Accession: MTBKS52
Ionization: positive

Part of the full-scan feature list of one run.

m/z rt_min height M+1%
111.968 18.78 1.4e1 -
107.949 18.82 1.9e1 -
115.972 18.82 1.0e1 -
159.972 18.82 2.5e1 -
244.871 18.82 7.1e0 -
116.954 18.84 8.1e0 -
408.787 18.87 1.7e1 -
303.876 18.87 7.1e0 -
117.936 18.89 4.8e1 -
106.994 18.89 5.7e0 -
146.937 18.90 3.0e1 -
262.854 18.91 1.1e1 -
453.783 18.91 1.0e1 -
263.866 18.92 2.1e1 -
119.947 18.92 6.1e0 -
128.953 18.93 3.9e1 -
100.935 18.94 2.2e1 -
140.994 18.94 1.1e1 -
142.959 18.95 2.6e1 -
102.094 18.95 9.8e0 -
159.967 18.97 1.3e1 -
117.934 18.98 4.2e1 -
163.941 18.98 1.5e1 -
111.971 18.98 1.0e1 -
107.954 18.99 2.3e1 -
155.011 19.00 8.1e0 -
140.964 19.00 7.5e0 -
281.048 19.01 6.6e0 -
139.963 19.02 2.5e1 -
303.885 19.03 8.1e0 -
126.951 19.04 6.1e0 -
125.970 19.05 7.1e0 -
102.088 19.05 7.1e0 -
146.938 19.09 2.6e1 -
143.963 19.10 3.3e1 -
117.935 19.11 4.9e1 -
102.093 19.11 8.1e0 -
107.951 19.12 2.2e1 -
159.973 19.12 1.1e1 -
145.936 19.13 4.7e1 -
114.966 19.13 1.6e1 -
100.930 19.15 1.8e1 -
139.963 19.15 2.2e1 -
139.019 19.15 6.1e0 -
106.990 19.16 8.2e0 -
258.883 19.17 2.4e1 -
149.954 19.17 6.1e0 -
146.940 19.18 2.3e1 -
186.958 19.18 2.0e1 -
130.965 19.20 3.2e1 -
145.931 19.20 4.7e1 -
142.961 19.20 1.8e1 -
117.937 19.21 5.6e1 -
163.943 19.21 1.9e1 -
156.975 19.21 1.0e1 -
303.892 19.22 7.1e0 -
128.956 19.23 3.8e1 -
116.951 19.23 7.1e0 -
408.795 19.24 1.2e1 -
159.966 19.26 1.1e1 -
149.952 19.26 6.1e0 -
135.947 19.27 4.6e1 -
107.954 19.29 2.3e1 -
100.936 19.31 1.9e1 -
111.033 19.32 9.1e0 -
112.960 19.33 9.3e0 -
115.963 19.33 6.1e0 -
143.962 19.34 3.1e1 -
156.968 19.35 7.1e0 -
241.887 19.37 9.1e0 -
258.889 19.38 2.1e1 -
145.931 19.39 4.3e1 -
408.786 19.40 1.1e1 -
139.970 19.41 2.3e1 -
143.958 19.42 2.8e1 -
116.948 19.42 7.1e0 -
146.940 19.42 2.6e1 -
